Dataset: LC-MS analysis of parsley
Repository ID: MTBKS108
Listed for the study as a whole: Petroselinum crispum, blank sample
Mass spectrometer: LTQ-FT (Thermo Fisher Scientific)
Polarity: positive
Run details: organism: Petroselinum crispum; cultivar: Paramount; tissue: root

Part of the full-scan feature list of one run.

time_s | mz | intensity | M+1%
656 | 518.735 | 1.2e5 | -
656 | 434.774 | 1.1e5 | -
656 | 612.642 | 1.1e5 | -
656 | 350.813 | 9.4e4 | -
656 | 452.746 | 8.7e4 | -
656 | 536.708 | 8.2e4 | -
656 | 620.670 | 7.8e4 | -
656 | 260.844 | 6.7e4 | -
656 | 352.757 | 5.5e4 | -
656 | 368.784 | 5.5e4 | -
656 | 604.698 | 5.4e4 | -
656 | 418.801 | 4.5e4 | -
656 | 436.773 | 3.9e4 | -
656 | 358.763 | 2.7e4 | -
661 | 718.601 | 1.4e5 | -
661 | 702.631 | 1.4e5 | -
661 | 636.642 | 1.2e5 | -
661 | 552.682 | 1.2e5 | -
661 | 704.623 | 7.5e4 | -
661 | 296.803 | 3.6e4 | -
666 | 720.602 | 8.5e4 | -
669 | 494.811 | 1.0e5 | -
669 | 410.849 | 7.0e4 | -
669 | 190.912 | 6.7e4 | -
669 | 610.568 | 6.4e4 | -
669 | 276.871 | 6.1e4 | -
673 | 444.794 | 1.7e5 | -
673 | 596.742 | 1.5e5 | -
673 | 1032.516 | 1.4e5 | -
673 | 1030.520 | 1.3e5 | -
673 | 630.689 | 1.2e5 | -
673 | 512.780 | 1.2e5 | -
673 | 258.899 | 1.2e5 | -
673 | 546.728 | 1.0e5 | -
673 | 360.833 | 9.9e4 | -
673 | 428.820 | 8.5e4 | -
673 | 646.759 | 6.6e4 | -
676 | 714.648 | 1.3e5 | -
679 | 614.325 | 1.5e5 | -
679 | 518.093 | 3.2e4 | -
683 | 720.618 | 1.2e5 | -
683 | 804.566 | 1.1e5 | -
683 | 429.239 | 4.3e4 | -
686 | 394.790 | 1.2e5 | -
706 | 750.204 | 1.7e5 | -
706 | 677.017 | 1.5e5 | -
706 | 675.749 | 1.3e5 | -
706 | 171.076 | 1.3e5 | -
708 | 516.975 | 1.5e5 | -
708 | 560.322 | 1.4e5 | -
708 | 561.191 | 1.1e5 | -
711 | 731.688 | 1.7e5 | -
713 | 677.023 | 1.6e5 | -
713 | 853.379 | 1.5e5 | 158
713 | 878.921 | 1.5e5 | -
713 | 1133.795 | 1.4e5 | -
713 | 612.645 | 1.4e5 | -
715 | 910.748 | 1.5e5 | -
715 | 951.970 | 1.2e5 | -
719 | 708.301 | 1.2e5 | -
721 | 393.126 | 9.1e4 | -
724 | 503.170 | 1.7e5 | -
730 | 329.154 | 3.8e4 | -
736 | 221.042 | 1.6e5 | -
736 | 200.113 | 7.6e4 | -
736 | 682.241 | 4.6e4 | -
739 | 418.077 | 5.1e4 | -
739 | 463.141 | 4.8e4 | -
739 | 389.124 | 3.5e4 | -
743 | 281.063 | 1.3e5 | -
743 | 375.150 | 3.7e4 | -
745 | 962.242 | 6.5e4 | -
745 | 814.278 | 5.1e4 | -
745 | 517.175 | 3.3e4 | -
748 | 624.231 | 1.1e5 | -
748 | 945.262 | 8.3e4 | -
748 | 684.255 | 7.6e4 | -
748 | 535.186 | 7.3e4 | -
748 | 784.217 | 7.2e4 | -
748 | 275.124 | 6.6e4 | -
748 | 462.131 | 6.4e4 | -
748 | 562.072 | 6.1e4 | -
748 | 637.227 | 5.3e4 | -
748 | 959.686 | 5.1e4 | -
748 | 518.838 | 4.0e4 | -
751 | 1107.320 | 1.5e5 | -
751 | 638.211 | 1.5e5 | -
751 | 697.237 | 1.3e5 | -
751 | 203.150 | 9.8e4 | -
751 | 623.176 | 9.7e4 | -
751 | 858.333 | 9.7e4 | -
751 | 550.234 | 7.8e4 | -
751 | 947.278 | 5.8e4 | -
751 | 673.220 | 4.6e4 | -
751 | 623.680 | 3.2e4 | -
753 | 204.087 | 8.9e4 | -
753 | 527.160 | 8.6e4 | -
753 | 1124.111 | 5.0e4 | -
755 | 603.152 | 1.1e5 | -
757 | 249.037 | 8.9e4 | -
757 | 681.230 | 4.5e4 | -
760 | 362.166 | 9.7e4 | -
760 | 491.208 | 9.2e4 | -
769 | 446.184 | 5.3e4 | -
771 | 780.286 | 1.3e5 | -
771 | 1288.449 | 9.7e4 | -
771 | 614.741 | 5.9e4 | -
771 | 386.165 | 3.2e4 | -
771 | 706.180 | 3.1e4 | -
774 | 1009.345 | 1.5e5 | 40
774 | 506.179 | 1.2e5 | 25
774 | 1279.443 | 9.5e4 | -
774 | 1027.857 | 7.4e4 | -
774 | 843.098 | 6.5e4 | -
774 | 1171.400 | 6.0e4 | -
774 | 1360.485 | 5.7e4 | -
774 | 704.277 | 5.0e4 | -
774 | 561.197 | 4.5e4 | -
774 | 563.836 | 4.2e4 | -
774 | 145.049 | 3.7e4 | -
774 | 610.564 | 3.5e4 | -
774 | 847.068 | 3.3e4 | -
777 | 342.139 | 1.3e5 | -
777 | 668.232 | 1.3e5 | -
777 | 416.176 | 1.2e5 | -
777 | 1108.384 | 1.2e5 | 101
777 | 307.102 | 1.0e5 | -
777 | 1288.942 | 6.7e4 | -
777 | 426.160 | 6.4e4 | -
777 | 962.250 | 5.8e4 | -
780 | 829.281 | 1.5e5 | 38
780 | 1351.462 | 5.4e4 | -
780 | 1018.356 | 3.9e4 | 117
780 | 1122.356 | 3.8e4 | -
780 | 813.274 | 2.9e4 | -
780 | 550.237 | 2.4e4 | -
782 | 1189.909 | 9.1e4 | 136
782 | 1280.445 | 6.3e4 | -
782 | 991.341 | 5.3e4 | -
782 | 1289.437 | 4.9e4 | -
782 | 204.087 | 4.4e4 | -
782 | 1127.616 | 4.1e4 | -
782 | 849.311 | 3.7e4 | -
785 | 365.105 | 9.6e4 | -
785 | 1371.484 | 6.1e4 | -
785 | 730.294 | 5.5e4 | -
785 | 1120.609 | 5.1e4 | -
785 | 562.073 | 5.0e4 | -
785 | 1450.494 | 4.0e4 | -
785 | 1127.636 | 3.7e4 | -
785 | 1118.888 | 3.3e4 | -
788 | 525.122 | 1.3e5 | -
788 | 504.190 | 1.0e5 | -
788 | 363.068 | 9.6e4 | -
788 | 1360.963 | 5.5e4 | -
788 | 1099.379 | 4.4e4 | -
788 | 1191.377 | 3.4e4 | -
788 | 1388.479 | 3.2e4 | -
788 | 937.334 | 2.6e4 | -
788 | 1109.878 | 2.4e4 | -
791 | 846.305 | 7.8e4 | -
794 | 684.255 | 1.3e5 | -
794 | 547.235 | 9.1e4 | -
797 | 1047.292 | 8.9e4 | -
797 | 1119.361 | 2.1e4 | -
801 | 885.248 | 1.3e5 | -
801 | 1206.438 | 1.2e5 | 67
801 | 1227.367 | 1.1e5 | -
801 | 1407.433 | 1.0e5 | 44
801 | 651.246 | 7.7e4 | -
801 | 832.295 | 5.0e4 | -
801 | 550.232 | 3.0e4 | -
801 | 1127.365 | 3.0e4 | -
804 | 607.167 | 8.5e4 | -
804 | 945.272 | 4.6e4 | -
804 | 831.308 | 3.9e4 | -
804 | 1038.841 | 2.2e4 | 97
804 | 868.792 | 1.3e4 | -
807 | 712.197 | 7.4e4 | 56
807 | 883.752 | 4.8e4 | -
807 | 834.307 | 3.8e4 | -
807 | 855.232 | 3.6e4 | -
807 | 1226.892 | 1.9e4 | -
809 | 1386.503 | 9.0e4 | 60
809 | 707.225 | 7.6e4 | -
809 | 541.141 | 5.0e4 | 60
809 | 1125.324 | 4.7e4 | -
809 | 875.267 | 4.0e4 | 54
809 | 476.159 | 3.3e4 | -
809 | 270.118 | 2.4e4 | -
809 | 404.176 | 2.4e4 | -
809 | 704.713 | 2.2e4 | -
811 | 738.150 | 7.7e4 | 46
811 | 1054.316 | 5.2e4 | 78
811 | 696.222 | 3.6e4 | 58
811 | 460.202 | 3.4e4 | -
811 | 1226.399 | 2.9e4 | -
811 | 525.164 | 2.9e4 | -
813 | 884.258 | 2.8e4 | -
813 | 1055.818 | 1.8e4 | -
816 | 272.087 | 5.6e4 | -
816 | 441.100 | 3.7e4 | -
816 | 370.082 | 3.3e4 | -
816 | 1153.388 | 3.0e4 | -
816 | 726.197 | 2.6e4 | -
819 | 487.068 | 1.2e5 | -
819 | 242.087 | 9.2e4 | -
819 | 471.094 | 2.7e4 | -
823 | 305.170 | 1.1e5 | -
823 | 189.039 | 5.4e4 | -
823 | 492.193 | 3.3e4 | -
823 | 513.120 | 2.9e4 | -
823 | 247.042 | 2.4e4 | -
834 | 645.162 | 8.8e4 | -
837 | 464.175 | 1.6e5 | -
837 | 342.139 | 1.4e5 | -
837 | 652.201 | 1.4e5 | -
837 | 384.150 | 1.0e5 | -
837 | 517.717 | 1.0e5 | -
837 | 562.952 | 7.7e4 | -
837 | 301.044 | 7.5e4 | -
837 | 561.194 | 7.5e4 | -
837 | 467.079 | 7.0e4 | -
837 | 964.822 | 6.7e4 | -
837 | 677.021 | 6.4e4 | -
837 | 516.973 | 6.2e4 | -
837 | 748.638 | 6.0e4 | -
837 | 967.420 | 5.7e4 | -
837 | 747.094 | 5.4e4 | -
837 | 340.124 | 5.0e4 | -
837 | 673.227 | 5.0e4 | -
837 | 560.323 | 4.9e4 | -
837 | 563.840 | 4.1e4 | -
841 | 518.462 | 3.0e4 | -
848 | 322.112 | 1.1e5 | -
848 | 409.110 | 3.9e4 | -
851 | 250.092 | 1.9e4 | -
851 | 334.113 | 1.7e4 | -
854 | 237.060 | 1.1e5 | -
854 | 242.990 | 9.8e4 | -
854 | 222.061 | 8.3e4 | -
854 | 601.069 | 5.4e4 | -
854 | 592.209 | 4.2e4 | -
854 | 613.136 | 4.2e4 | -
854 | 447.016 | 4.1e4 | -
854 | 187.024 | 3.6e4 | -
854 | 441.100 | 1.8e4 | -
856 | 346.086 | 7.8e4 | -
856 | 489.192 | 5.5e4 | -
856 | 927.221 | 5.3e4 | -
856 | 906.291 | 4.3e4 | -
860 | 783.215 | 2.5e4 | -
860 | 751.222 | 2.2e4 | -
863 | 597.037 | 6.7e4 | 21
863 | 206.102 | 2.9e4 | -
863 | 336.975 | 2.0e4 | -
863 | 188.091 | 1.4e4 | -
867 | 939.155 | 2.8e4 | -
867 | 1044.380 | 2.8e4 | -
867 | 596.029 | 2.5e4 | -
867 | 707.213 | 2.3e4 | -
867 | 1065.310 | 1.6e4 | -
867 | 725.213 | 1.4e4 | -
867 | 565.087 | 1.2e4 | -
872 | 723.193 | 1.3e5 | 27
872 | 531.063 | 3.7e4 | -
872 | 685.233 | 1.6e4 | -
877 | 241.154 | 5.5e4 | -
877 | 522.201 | 5.2e4 | 20
877 | 365.105 | 3.5e4 | -
877 | 383.078 | 3.0e4 | -
881 | 894.291 | 5.8e4 | -
881 | 915.220 | 4.1e4 | -
881 | 931.179 | 3.5e4 | -
881 | 152.054 | 2.9e4 | -
881 | 557.119 | 2.6e4 | -
881 | 601.136 | 2.2e4 | -
885 | 552.176 | 1.6e5 | -
885 | 573.106 | 1.4e5 | 20
885 | 589.069 | 1.3e5 | -
885 | 751.134 | 7.6e4 | 30
885 | 344.080 | 5.6e4 | -
885 | 781.094 | 2.9e4 | -
885 | 519.212 | 2.4e4 | -
885 | 580.208 | 2.4e4 | -
885 | 562.074 | 2.0e4 | -
885 | 967.407 | 1.7e4 | -
885 | 368.609 | 1.4e4 | -
888 | 407.021 | 2.0e4 | -
888 | 1127.636 | 1.6e4 | -
888 | 238.092 | 1.5e4 | -
888 | 749.148 | 1.4e4 | -
892 | 599.057 | 8.4e4 | 33
892 | 964.825 | 2.6e4 | -
892 | 440.981 | 2.3e4 | -
892 | 436.983 | 1.8e4 | -
892 | 630.006 | 1.7e4 | -
892 | 1122.356 | 1.4e4 | -
892 | 808.069 | 1.3e4 | -
896 | 193.034 | 6.0e4 | -
896 | 786.141 | 4.7e4 | -
896 | 823.037 | 4.3e4 | -
896 | 614.336 | 3.5e4 | -
896 | 791.083 | 2.8e4 | -
896 | 372.113 | 2.7e4 | -
896 | 604.088 | 2.7e4 | -
896 | 596.065 | 2.5e4 | -
896 | 232.988 | 2.5e4 | -
896 | 322.076 | 1.9e4 | -
896 | 401.128 | 1.8e4 | -
896 | 747.093 | 1.8e4 | -
896 | 310.113 | 1.6e4 | -
900 | 631.006 | 1.7e5 | 23
900 | 402.087 | 1.6e5 | 13
900 | 437.972 | 1.0e5 | -
900 | 601.046 | 6.5e4 | 30
900 | 281.123 | 5.4e4 | -
900 | 385.061 | 4.9e4 | -
900 | 308.021 | 2.9e4 | -
900 | 500.048 | 2.5e4 | -
900 | 404.035 | 2.4e4 | -
900 | 708.087 | 2.4e4 | -
900 | 612.641 | 2.4e4 | -
900 | 355.086 | 2.3e4 | -
904 | 409.019 | 1.6e5 | 18
904 | 508.084 | 4.4e4 | 37
904 | 807.070 | 4.2e4 | -
904 | 407.050 | 3.2e4 | -
904 | 839.093 | 3.1e4 | -
904 | 516.069 | 2.9e4 | -
904 | 621.057 | 2.9e4 | -
904 | 412.068 | 2.9e4 | 33
904 | 307.078 | 1.3e4 | -
904 | 793.082 | 1.3e4 | -
909 | 215.016 | 2.5e4 | -
909 | 704.220 | 1.9e4 | -
912 | 615.125 | 7.3e4 | 34
912 | 524.102 | 4.0e4 | 46
912 | 615.037 | 3.5e4 | -
912 | 316.055 | 2.0e4 | -
912 | 645.079 | 1.8e4 | -
912 | 651.072 | 1.5e4 | -
912 | 209.101 | 1.4e4 | -
915 | 418.155 | 4.7e4 | -
915 | 646.067 | 3.7e4 | -
915 | 532.135 | 3.7e4 | -
915 | 553.178 | 3.0e4 | -
915 | 590.072 | 2.9e4 | -
915 | 591.111 | 2.8e4 | -
915 | 931.186 | 2.7e4 | -
915 | 417.196 | 2.2e4 | -
915 | 856.181 | 2.0e4 | -
915 | 583.125 | 1.8e4 | -
915 | 371.155 | 1.5e4 | -
919 | 455.048 | 9.9e4 | 20
919 | 617.113 | 8.2e4 | 24
919 | 855.167 | 6.3e4 | -
919 | 599.147 | 2.1e4 | 46
919 | 343.123 | 1.4e4 | -
923 | 226.128 | 3.0e4 | -
923 | 439.085 | 1.5e4 | -
923 | 425.086 | 1.4e4 | -
923 | 631.103 | 1.3e4 | -
926 | 663.143 | 6.3e4 | 24
926 | 780.092 | 2.0e4 | -
926 | 631.192 | 1.3e4 | -
931 | 723.194 | 5.4e4 | 25
931 | 707.219 | 1.6e4 | -
931 | 895.297 | 1.5e4 | -
934 | 605.137 | 1.6e4 | -
934 | 247.058 | 1.3e4 | -
938 | 588.061 | 3.3e4 | -
938 | 559.108 | 2.5e4 | -
941 | 397.041 | 2.4e4 | -
941 | 351.013 | 1.6e4 | -
948 | 501.102 | 1.5e4 | -
954 | 489.192 | 3.1e4 | -
970 | 530.055 | 1.6e4 | -
978 | 379.966 | 2.2e4 | -
982 | 635.122 | 1.4e4 | -
985 | 531.062 | 3.0e4 | 24
985 | 322.969 | 2.0e4 | -
989 | 293.008 | 3.8e4 | -
997 | 321.961 | 2.6e4 | -
1019 | 460.202 | 2.0e4 | -
1034 | 310.113 | 1.8e4 | -
1040 | 259.092 | 1.1e5 | 11
1040 | 472.165 | 3.8e4 | 22
1043 | 322.076 | 1.6e4 | -
1056 | 338.144 | 1.9e4 | -
1063 | 470.187 | 1.0e5 | -
1085 | 571.127 | 2.8e4 | -
1085 | 550.197 | 2.2e4 | 22
1090 | 374.108 | 1.6e4 | -
1093 | 524.194 | 1.2e5 | 21
1093 | 471.190 | 2.2e4 | -
1093 | 587.090 | 1.5e4 | -
1096 | 182.081 | 4.6e4 | -
1099 | 862.353 | 2.8e4 | 41
1103 | 864.334 | 1.8e4 | -
